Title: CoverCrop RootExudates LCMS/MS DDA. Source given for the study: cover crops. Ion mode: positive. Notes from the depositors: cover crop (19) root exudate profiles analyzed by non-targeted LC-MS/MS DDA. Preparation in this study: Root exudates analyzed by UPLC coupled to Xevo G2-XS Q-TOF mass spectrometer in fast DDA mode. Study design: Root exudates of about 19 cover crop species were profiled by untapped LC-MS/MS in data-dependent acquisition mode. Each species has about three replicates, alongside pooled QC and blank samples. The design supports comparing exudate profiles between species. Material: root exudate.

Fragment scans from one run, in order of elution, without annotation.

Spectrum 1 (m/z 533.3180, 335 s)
133.086 999
89.060 578
177.112 360
102.069 249
155.099 169
124.085 119
199.122 110
124.078 105
221.137 86
80.056 62

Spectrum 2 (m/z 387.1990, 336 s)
387.201 999
138.058 203
133.088 188
145.099 177
149.026 167
364.063 152
306.208 147
241.126 142
213.193 134
243.172 124

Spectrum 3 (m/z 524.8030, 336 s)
133.086 999
89.062 590
124.082 224
177.109 204
114.091 157
80.051 154
87.042 153
177.118 145
155.103 108
102.071 104

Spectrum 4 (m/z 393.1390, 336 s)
378.143 999
379.147 201
305.115 119
307.094 98
375.160 70
353.169 69
89.062 58
353.182 49
114.090 49
209.117 49

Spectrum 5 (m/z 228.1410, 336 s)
213.153 999
212.148 483
185.123 364
185.044 340
171.106 296
213.091 223
186.135 218
172.106 186
199.139 183
212.138 130

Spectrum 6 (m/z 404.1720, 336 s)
306.231 999
306.216 832
386.207 285
307.219 225
307.236 216
149.025 208
285.155 167
114.088 148
280.204 141
230.049 135

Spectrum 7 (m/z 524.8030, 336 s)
133.085 999
89.063 509
102.066 466
177.109 421
124.081 267
155.099 213
124.086 181
80.055 176
511.138 168
237.177 137

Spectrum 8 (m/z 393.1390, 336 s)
378.146 999
305.113 151
379.149 143
375.159 99
307.099 67
135.079 63
353.169 53
133.086 47
379.164 43
89.059 38

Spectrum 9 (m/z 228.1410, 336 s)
213.152 999
185.046 649
185.123 579
213.043 504
171.110 278
198.132 273
198.125 255
185.058 251
199.134 246
184.110 211

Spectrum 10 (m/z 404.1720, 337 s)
229.048 999
92.006 940
207.070 934
114.090 861
171.003 831
262.148 692
322.147 603
220.184 564
306.228 561
207.061 560

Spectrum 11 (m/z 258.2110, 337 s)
142.160 999
100.112 715
143.161 155
241.121 87
134.946 38
175.076 34
115.054 34
143.090 31
129.075 31
58.068 30

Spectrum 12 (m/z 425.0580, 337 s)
277.068 999
237.079 644
193.048 629
341.174 349
408.276 173
397.219 128
233.043 119
368.161 114
233.052 113
278.074 112
